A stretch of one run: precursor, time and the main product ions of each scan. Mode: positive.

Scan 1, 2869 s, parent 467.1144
mz_values: [125.090, 129.988, 158.964, 226.952, 244.261, 376.208, 399.178, 408.199]
intensity_values: [2977, 4406, 10000, 9523, 2261, 2381, 2024, 2381]

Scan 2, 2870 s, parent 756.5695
mz_values: [109.102, 146.982, 148.990, 184.074, 203.181, 204.189, 226.952, 307.300, 308.303, 309.302, 361.271, 362.278, 392.286, 393.298, 497.293, 551.502, 552.498, 573.482, 574.499, 619.522, 697.471, 698.486]
intensity_values: [1087, 10000, 701, 9009, 942, 797, 1256, 1232, 894, 845, 3020, 2246, 1087, 1256, 894, 845, 991, 1449, 724, 676, 2610, 1377]

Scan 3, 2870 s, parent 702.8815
mz_values: [158.963, 158.993, 184.073, 185.077, 226.014, 226.952, 227.956, 242.925, 294.938, 313.210, 332.262, 362.925, 430.915, 431.911, 437.179, 451.199, 476.524, 498.899, 499.903, 566.900, 624.825, 625.859]
intensity_values: [1117, 519, 3975, 1013, 571, 8911, 649, 857, 1169, 701, 623, 9272, 10000, 1584, 545, 493, 779, 1065, 649, 571, 545, 493]

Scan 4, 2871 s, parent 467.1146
mz_values: [129.986, 135.001, 158.964, 223.097, 226.949, 228.195, 301.071, 464.369]
intensity_values: [2657, 3593, 8593, 3283, 10000, 4845, 3125, 3906]

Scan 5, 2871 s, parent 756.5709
mz_values: [146.981, 147.113, 151.146, 158.966, 184.073, 185.082, 204.185, 226.952, 227.958, 307.298, 361.273, 362.278, 362.921, 363.296, 392.283, 441.235, 552.511, 573.486, 574.492, 612.550, 697.475, 698.484]
intensity_values: [7583, 592, 663, 1208, 10000, 829, 735, 1991, 972, 995, 1873, 1185, 1232, 1208, 711, 1256, 972, 3389, 900, 616, 2037, 1611]

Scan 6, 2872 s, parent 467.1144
mz_values: [102.128, 123.939, 124.922, 129.985, 158.965, 226.953, 349.186, 429.367, 465.363]
intensity_values: [3000, 2375, 2625, 4124, 10000, 3375, 2500, 2500, 2500]

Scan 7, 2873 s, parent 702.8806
mz_values: [158.965, 184.075, 185.075, 226.952, 228.960, 294.941, 362.925, 430.910]
intensity_values: [1215, 2712, 681, 10000, 556, 874, 2463, 1010]

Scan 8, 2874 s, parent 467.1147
mz_values: [90.977, 129.987, 158.964, 194.091, 226.950, 227.961, 244.267, 307.208, 325.215, 329.099, 399.185]
intensity_values: [2800, 2800, 10000, 2800, 8800, 2933, 2134, 2534, 2534, 2800, 3200]

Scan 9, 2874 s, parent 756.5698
mz_values: [133.097, 146.983, 147.984, 184.073, 201.196, 203.182, 226.950, 294.946, 325.255, 361.269, 362.276, 362.923, 363.279, 425.232, 497.282, 551.495, 552.512, 573.484, 574.482, 697.477, 698.489, 699.483]
intensity_values: [700, 7422, 1177, 10000, 756, 672, 2886, 672, 700, 3838, 1793, 1008, 952, 672, 728, 1456, 1456, 2969, 2380, 5884, 2101, 1177]

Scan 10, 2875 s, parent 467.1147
mz_values: [129.989, 147.111, 158.962, 201.021, 226.950, 398.208, 399.192, 415.150, 422.429, 465.366, 465.398]
intensity_values: [9603, 4801, 10000, 5203, 6200, 4000, 3802, 5000, 5203, 3400, 4201]

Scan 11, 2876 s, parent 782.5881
mz_values: [146.980, 164.993, 171.119, 184.075, 185.080, 226.951, 265.969, 270.223, 293.224, 361.278, 362.273, 362.923, 362.967, 385.157, 388.296, 392.295, 393.294, 413.274, 599.498, 723.495, 724.491, 725.494]
intensity_values: [4673, 1197, 927, 10000, 1042, 2085, 888, 927, 1042, 1699, 1197, 1930, 927, 927, 850, 1158, 1197, 1428, 2201, 3899, 1506, 1158]

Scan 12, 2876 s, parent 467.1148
mz_values: [90.977, 139.045, 158.964, 158.981, 201.014, 203.104, 207.033, 226.956, 242.207, 252.108, 254.243, 313.140, 329.240, 338.971, 385.262, 396.152, 399.171, 407.790, 464.258]
intensity_values: [7094, 6129, 10000, 7094, 8705, 6129, 6773, 9029, 6129, 6773, 6450, 7417, 6773, 6773, 6450, 7417, 5482, 8065, 6129]

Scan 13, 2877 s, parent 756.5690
mz_values: [92.056, 97.110, 105.069, 146.983, 184.075, 226.954, 242.929, 243.235, 307.302, 361.275, 362.276, 392.298, 393.298, 441.234, 497.287, 498.285, 551.504, 573.488, 574.490, 697.476, 698.491, 718.439]
intensity_values: [586, 488, 527, 4512, 10000, 625, 508, 508, 1074, 2422, 2090, 898, 527, 664, 625, 645, 527, 1113, 566, 2793, 1074, 645]

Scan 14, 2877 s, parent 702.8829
mz_values: [158.965, 184.073, 226.953, 227.955, 294.937, 362.927, 430.917]
intensity_values: [1076, 3745, 10000, 847, 1923, 3442, 1392]

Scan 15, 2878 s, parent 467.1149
mz_values: [129.988, 158.965, 162.021, 189.017, 225.880, 226.044, 226.953, 227.961, 228.956, 244.263, 286.165, 347.850, 399.168, 443.291]
intensity_values: [4657, 10000, 2739, 3151, 3151, 4107, 6985, 2603, 3286, 2739, 3698, 2739, 2328, 2739]

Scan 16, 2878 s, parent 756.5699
mz_values: [146.983, 184.075, 207.064, 226.954, 308.306, 361.276, 362.275, 362.931, 363.278, 389.310, 392.290, 393.298, 441.239, 497.269, 498.293, 551.505, 573.480, 574.494, 697.479, 698.483, 699.475, 717.429]
intensity_values: [9829, 10000, 931, 3276, 1276, 4312, 3896, 1379, 1414, 1586, 1172, 1552, 966, 1414, 1448, 2966, 2345, 1552, 4414, 1586, 1000, 966]

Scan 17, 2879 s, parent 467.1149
mz_values: [90.980, 129.988, 135.005, 158.965, 195.003, 221.154, 226.953, 242.254, 323.890, 329.247, 374.718]
intensity_values: [6318, 10000, 7895, 8163, 5527, 5000, 5264, 5527, 5264, 5264, 5791]

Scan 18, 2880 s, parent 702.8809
mz_values: [158.964, 184.074, 226.951, 227.953, 228.953, 294.940, 362.926, 363.926, 430.916]
intensity_values: [1209, 3232, 10000, 453, 488, 930, 3918, 512, 872]

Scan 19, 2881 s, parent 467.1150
mz_values: [90.978, 129.987, 158.966, 197.974, 226.956, 227.958, 262.021, 265.955, 270.236, 352.403, 359.247, 373.875, 399.174, 425.011, 465.308]
intensity_values: [1587, 2937, 10000, 1190, 4365, 1508, 1746, 2222, 1746, 2222, 1746, 1508, 1349, 1825, 1508]

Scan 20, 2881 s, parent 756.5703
mz_values: [107.086, 146.981, 147.121, 147.986, 184.074, 226.953, 307.298, 330.279, 361.273, 362.275, 389.302, 393.298, 430.919, 441.236, 497.268, 551.508, 552.498, 573.485, 574.486, 619.575, 697.480, 698.483]
intensity_values: [912, 5767, 1628, 1498, 10000, 2247, 2019, 1042, 3354, 3682, 1400, 1759, 1498, 2378, 1302, 1628, 1108, 3159, 1302, 977, 4268, 1857]

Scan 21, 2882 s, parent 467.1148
mz_values: [129.986, 158.965, 177.089, 201.014, 226.954, 244.263, 389.143, 399.174, 425.454, 428.004, 461.199, 464.133, 465.149]
intensity_values: [2705, 4470, 2941, 1764, 10000, 2352, 2823, 1999, 2471, 2352, 2235, 2587, 2235]

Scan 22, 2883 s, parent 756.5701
mz_values: [146.981, 147.984, 184.073, 185.085, 226.952, 269.226, 361.278, 362.276, 362.924, 363.281, 365.134, 389.307, 392.289, 497.273, 500.313, 552.504, 553.519, 573.482, 574.485, 697.480, 698.483, 699.486]
intensity_values: [10000, 1144, 8066, 1056, 1847, 1144, 3518, 2610, 1056, 1115, 1027, 909, 909, 1554, 909, 1437, 968, 3372, 1936, 3694, 2903, 909]

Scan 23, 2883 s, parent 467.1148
mz_values: [129.987, 139.068, 158.963, 181.083, 223.098, 226.956, 294.324, 385.290, 388.465, 465.312]
intensity_values: [7031, 2198, 10000, 2746, 2087, 5713, 2637, 2527, 2527, 2198]

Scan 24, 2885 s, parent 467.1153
mz_values: [129.989, 158.964, 197.978, 226.955, 317.294, 361.025, 396.357, 399.189, 405.241]
intensity_values: [5383, 9843, 3076, 10000, 3999, 3845, 2922, 2614, 5998]

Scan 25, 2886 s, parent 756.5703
mz_values: [121.103, 146.982, 149.131, 184.073, 203.177, 226.954, 269.225, 361.273, 362.276, 362.930, 363.275, 365.139, 392.295, 393.289, 497.279, 551.505, 553.501, 573.486, 574.491, 612.550, 697.483, 698.487]
intensity_values: [737, 5483, 622, 10000, 760, 1083, 645, 922, 1521, 645, 784, 945, 1797, 1060, 876, 1290, 599, 2305, 737, 599, 2396, 1451]

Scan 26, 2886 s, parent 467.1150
mz_values: [129.989, 134.999, 158.964, 162.941, 169.050, 197.969, 221.974, 226.952, 254.241, 265.969, 309.131, 330.095, 338.701, 399.176, 451.360, 462.700]
intensity_values: [3867, 2800, 10000, 3068, 2533, 2800, 2533, 8403, 2934, 2533, 2666, 2666, 2934, 2000, 3068, 2666]

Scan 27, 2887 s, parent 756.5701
mz_values: [107.089, 124.984, 135.112, 146.981, 148.986, 184.074, 226.952, 294.939, 352.895, 361.274, 362.278, 365.138, 366.139, 390.297, 497.283, 551.509, 552.522, 573.487, 574.491, 697.483, 698.480, 717.409]
intensity_values: [481, 558, 558, 6519, 461, 10000, 961, 481, 615, 2886, 2269, 673, 519, 712, 538, 1230, 1000, 1711, 750, 1481, 1230, 538]

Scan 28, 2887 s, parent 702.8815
mz_values: [158.965, 184.074, 185.074, 226.952, 294.937, 362.926, 364.926, 430.916, 498.904]
intensity_values: [1421, 3923, 613, 10000, 1213, 3950, 482, 1721, 482]

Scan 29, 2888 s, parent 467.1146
mz_values: [90.973, 129.988, 135.003, 142.964, 158.966, 160.967, 195.003, 197.971, 226.260, 226.949, 241.150, 265.965, 270.230, 284.342, 465.543]
intensity_values: [3624, 4873, 3125, 2624, 6875, 2375, 2375, 2375, 2375, 10000, 3249, 1874, 2500, 2500, 3376]

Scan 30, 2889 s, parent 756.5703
mz_values: [95.084, 146.982, 158.963, 165.161, 184.074, 203.178, 226.950, 307.298, 361.275, 362.277, 362.926, 363.283, 365.136, 392.292, 551.503, 552.498, 573.484, 574.486, 575.490, 611.535, 697.479, 698.486]
intensity_values: [1118, 9116, 823, 853, 10000, 1000, 1235, 970, 4148, 2734, 823, 1588, 1118, 1500, 794, 823, 3264, 912, 970, 1000, 3176, 2029]

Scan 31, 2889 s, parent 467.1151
mz_values: [90.978, 106.963, 129.985, 158.965, 188.108, 195.006, 197.962, 197.983, 226.244, 226.950, 242.835, 244.263, 393.705, 399.180, 399.800, 407.100, 411.262, 433.848, 438.369, 465.332]
intensity_values: [3499, 2750, 2750, 10000, 2374, 2999, 2750, 3251, 2624, 5623, 2875, 1999, 2500, 2750, 3251, 2999, 2374, 2500, 2500, 2125]

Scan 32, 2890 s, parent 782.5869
mz_values: [95.087, 146.982, 147.985, 158.960, 184.073, 201.162, 226.953, 242.922, 335.336, 361.274, 362.937, 371.158, 393.298, 394.299, 413.266, 414.267, 526.328, 577.513, 599.498, 600.507, 723.491, 724.494]
intensity_values: [1508, 10000, 2290, 2513, 9828, 2403, 2960, 1620, 1508, 1620, 2960, 1508, 9723, 2122, 3185, 2682, 1899, 1508, 4693, 2457, 4581, 2569]

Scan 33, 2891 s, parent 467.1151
mz_values: [127.108, 129.986, 158.962, 226.951, 241.214, 243.219, 244.269, 265.950, 270.314, 290.181, 399.185, 400.193, 441.438]
intensity_values: [2650, 10000, 9397, 4578, 2410, 2410, 2770, 2410, 2650, 2289, 3012, 2289, 2410]

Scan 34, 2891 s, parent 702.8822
mz_values: [158.964, 184.074, 185.079, 226.951, 227.951, 294.939, 362.928, 363.934, 430.913]
intensity_values: [861, 3367, 403, 10000, 795, 1057, 2473, 436, 2015]

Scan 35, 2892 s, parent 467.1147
mz_values: [129.986, 155.013, 158.964, 168.959, 194.091, 203.974, 226.954, 227.970, 399.182, 400.175, 464.304, 465.381]
intensity_values: [10000, 2837, 9051, 2567, 2567, 2567, 6619, 3377, 2567, 3107, 2702, 2567]

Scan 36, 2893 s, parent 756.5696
mz_values: [119.088, 146.982, 158.965, 184.074, 185.076, 202.164, 226.953, 269.228, 307.300, 361.275, 362.278, 362.927, 365.134, 366.144, 393.293, 497.279, 551.492, 573.485, 574.482, 697.482, 698.485, 718.420]
intensity_values: [1034, 10000, 793, 9951, 841, 865, 2235, 1659, 914, 3052, 3582, 1682, 1274, 793, 1515, 817, 914, 2091, 745, 4326, 1490, 745]

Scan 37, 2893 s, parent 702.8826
mz_values: [158.964, 184.073, 226.951, 294.940, 362.924, 430.908, 498.917, 566.881]
intensity_values: [1801, 2371, 10000, 920, 2469, 640, 550, 430]

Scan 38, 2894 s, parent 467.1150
mz_values: [129.988, 158.964, 175.953, 226.951, 399.180, 400.162, 416.232, 451.812]
intensity_values: [5880, 8702, 2470, 10000, 2352, 2352, 3645, 2940]

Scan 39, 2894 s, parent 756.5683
mz_values: [124.999, 133.099, 146.981, 184.073, 185.079, 226.952, 307.298, 361.273, 362.277, 362.931, 365.141, 393.294, 413.265, 430.926, 497.286, 551.507, 552.515, 573.482, 697.478, 698.477, 699.478, 717.429]
intensity_values: [981, 849, 7373, 10000, 955, 3342, 1406, 2467, 2573, 902, 1698, 822, 875, 1008, 928, 1750, 875, 2069, 3794, 2440, 1035, 849]

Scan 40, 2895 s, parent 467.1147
mz_values: [129.986, 137.053, 151.114, 158.965, 181.948, 226.950, 270.242, 300.061, 399.184, 402.280, 416.812]
intensity_values: [6864, 3922, 4315, 10000, 4315, 7058, 2550, 3727, 2550, 4315, 4510]

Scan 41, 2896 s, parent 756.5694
mz_values: [95.086, 119.083, 146.982, 180.041, 184.074, 226.953, 294.942, 307.302, 361.275, 362.277, 362.926, 365.139, 390.299, 392.293, 497.280, 500.291, 551.498, 573.480, 574.485, 619.533, 697.477, 698.476]
intensity_values: [1174, 1139, 6016, 997, 10000, 2100, 1032, 1317, 5303, 4163, 1423, 4021, 1139, 1531, 1851, 997, 1317, 2668, 961, 1353, 6406, 2883]

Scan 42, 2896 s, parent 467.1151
mz_values: [123.042, 129.986, 226.953, 244.263, 332.081, 399.177, 465.307, 465.374]
intensity_values: [5384, 6151, 7180, 10000, 6151, 8972, 5641, 5384]

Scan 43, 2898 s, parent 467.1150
mz_values: [158.965, 159.975, 197.974, 226.951, 242.247, 244.263, 245.272, 295.307, 313.273, 399.185, 400.182, 428.218, 464.883]
intensity_values: [10000, 3899, 3390, 3899, 3559, 8306, 3899, 3221, 3221, 3221, 3728, 4914, 3390]

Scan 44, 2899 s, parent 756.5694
mz_values: [95.085, 146.982, 184.073, 226.951, 239.240, 269.224, 361.276, 362.274, 362.930, 365.133, 366.136, 392.295, 393.293, 420.885, 430.919, 441.242, 551.499, 552.515, 573.482, 574.484, 697.475, 698.480]
intensity_values: [824, 5747, 10000, 891, 646, 713, 2250, 1313, 1247, 2094, 980, 936, 1069, 757, 668, 735, 869, 735, 1470, 1848, 2250, 1225]

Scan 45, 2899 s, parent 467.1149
mz_values: [129.987, 139.066, 158.969, 212.161, 226.952, 244.256, 244.268, 270.246, 271.253, 346.009, 385.296, 394.337, 399.178, 420.408]
intensity_values: [4772, 4545, 4772, 5455, 10000, 3410, 2955, 5455, 4317, 4772, 4772, 4772, 3638, 5455]

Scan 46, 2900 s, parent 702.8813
mz_values: [158.963, 184.074, 185.077, 226.951, 226.989, 227.952, 228.956, 294.939, 362.928, 363.933, 430.914]
intensity_values: [1307, 2216, 436, 10000, 436, 569, 424, 1913, 2578, 448, 1453]

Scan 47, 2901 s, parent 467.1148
mz_values: [129.987, 130.993, 158.965, 189.053, 226.952, 244.261, 399.190, 405.249, 427.289, 452.416]
intensity_values: [10000, 3862, 5907, 5226, 6362, 4315, 4770, 5226, 4770, 4315]

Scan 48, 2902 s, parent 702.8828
mz_values: [158.962, 184.074, 185.079, 226.952, 227.955, 228.956, 294.938, 362.927, 430.916]
intensity_values: [931, 2900, 444, 10000, 768, 454, 1428, 3345, 574]

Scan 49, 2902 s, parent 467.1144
mz_values: [129.988, 158.964, 226.955, 270.236, 344.027, 385.192, 396.357, 399.171, 423.794, 427.276, 435.182, 465.397]
intensity_values: [10000, 7705, 7030, 2162, 2838, 2838, 2568, 2568, 2703, 2568, 2703, 2703]

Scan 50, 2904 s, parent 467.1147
mz_values: [54.053, 129.988, 158.966, 226.952, 244.261, 331.190, 399.177, 437.021, 465.371]
intensity_values: [5000, 5907, 9545, 10000, 2953, 4317, 5679, 4317, 4545]

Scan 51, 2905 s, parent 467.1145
mz_values: [129.987, 158.964, 189.020, 200.089, 226.950, 244.272, 271.198, 397.189, 399.170, 406.378, 418.271, 430.801]
intensity_values: [5430, 10000, 5714, 6283, 3714, 8571, 6283, 5999, 4286, 5999, 5999, 5430]

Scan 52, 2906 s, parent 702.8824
mz_values: [158.964, 184.075, 226.951, 227.952, 228.955, 294.939, 362.924, 430.917]
intensity_values: [924, 3687, 10000, 803, 627, 1001, 3596, 990]

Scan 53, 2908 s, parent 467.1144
mz_values: [125.102, 129.989, 158.963, 170.971, 226.951, 243.212, 244.264, 270.242, 284.258, 399.181, 422.368, 427.269]
intensity_values: [2469, 5305, 10000, 2962, 8883, 2838, 2962, 2715, 4318, 2345, 2962, 2345]

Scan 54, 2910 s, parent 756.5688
mz_values: [129.055, 136.089, 146.982, 174.956, 177.169, 184.074, 226.952, 270.233, 307.301, 313.344, 352.891, 361.273, 362.279, 390.306, 392.293, 430.905, 437.413, 551.507, 573.484, 695.533, 697.479, 698.482]
intensity_values: [1051, 692, 5693, 692, 667, 10000, 3486, 1077, 667, 667, 974, 3770, 3000, 795, 897, 872, 667, 948, 2051, 667, 3359, 1820]

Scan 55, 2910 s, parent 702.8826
mz_values: [158.963, 184.074, 226.952, 227.955, 294.940, 362.926, 430.911, 564.343]
intensity_values: [1500, 3022, 10000, 600, 922, 2378, 1433, 489]

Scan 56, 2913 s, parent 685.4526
mz_values: [158.965, 216.924, 226.951, 326.314, 343.214, 362.934, 367.159, 393.292, 397.240, 415.276, 430.282, 498.884, 615.133, 626.347, 628.424, 683.673]
intensity_values: [4898, 4695, 3673, 5305, 4487, 10000, 5509, 3876, 4080, 2653, 5916, 3876, 3876, 3876, 4284, 4898]

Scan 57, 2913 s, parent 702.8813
mz_values: [158.964, 184.074, 185.079, 226.953, 294.938, 362.926, 430.911]
intensity_values: [1003, 3342, 496, 10000, 1984, 2385, 1063]

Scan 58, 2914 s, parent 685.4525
mz_values: [106.950, 158.964, 226.952, 265.960, 311.927, 329.252, 331.227, 353.285, 362.924, 366.907, 410.412, 430.913, 513.299, 619.608, 682.604, 683.413, 683.454, 683.647]
intensity_values: [2388, 3433, 10000, 5224, 2986, 3433, 2836, 2986, 3583, 3136, 2986, 4479, 3433, 2986, 2986, 2986, 4031, 2388]

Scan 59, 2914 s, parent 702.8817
mz_values: [158.963, 184.073, 226.952, 294.941, 362.925, 430.913]
intensity_values: [743, 1986, 10000, 881, 2003, 777]

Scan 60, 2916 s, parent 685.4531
mz_values: [158.965, 160.970, 200.953, 218.927, 226.953, 242.930, 265.963, 286.956, 294.945, 315.169, 338.291, 362.932, 375.218, 415.272, 430.927, 495.288, 547.358, 617.505, 619.523, 682.458, 683.595]
intensity_values: [3599, 3800, 3800, 4200, 10000, 3000, 5599, 3800, 6000, 4401, 3800, 5000, 6198, 5599, 4401, 4401, 4000, 4000, 2800, 3401, 6000]

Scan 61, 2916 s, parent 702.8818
mz_values: [158.967, 184.073, 226.952, 227.953, 228.955, 294.938, 362.928, 430.918]
intensity_values: [1355, 3733, 10000, 601, 400, 1343, 3416, 978]

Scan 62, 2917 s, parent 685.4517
mz_values: [146.976, 158.966, 182.087, 217.105, 226.953, 259.905, 265.962, 270.975, 277.965, 319.232, 430.913, 535.520, 539.327, 618.515, 619.516, 620.544]
intensity_values: [3620, 3620, 3793, 3620, 10000, 3447, 3620, 3276, 3276, 2241, 2757, 3620, 3276, 3793, 2586, 3447]

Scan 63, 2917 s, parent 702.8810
mz_values: [158.965, 184.074, 226.952, 294.937, 362.928, 430.919]
intensity_values: [1584, 3225, 10000, 1304, 3528, 595]

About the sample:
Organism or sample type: Homo sapiens
Instrument: maXis
Method: maXis instrument, HPLC
Clinical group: cystic fibrosis
Material: sputum
Project: CF sputum HPLC CF v non-CF maxis
Accession: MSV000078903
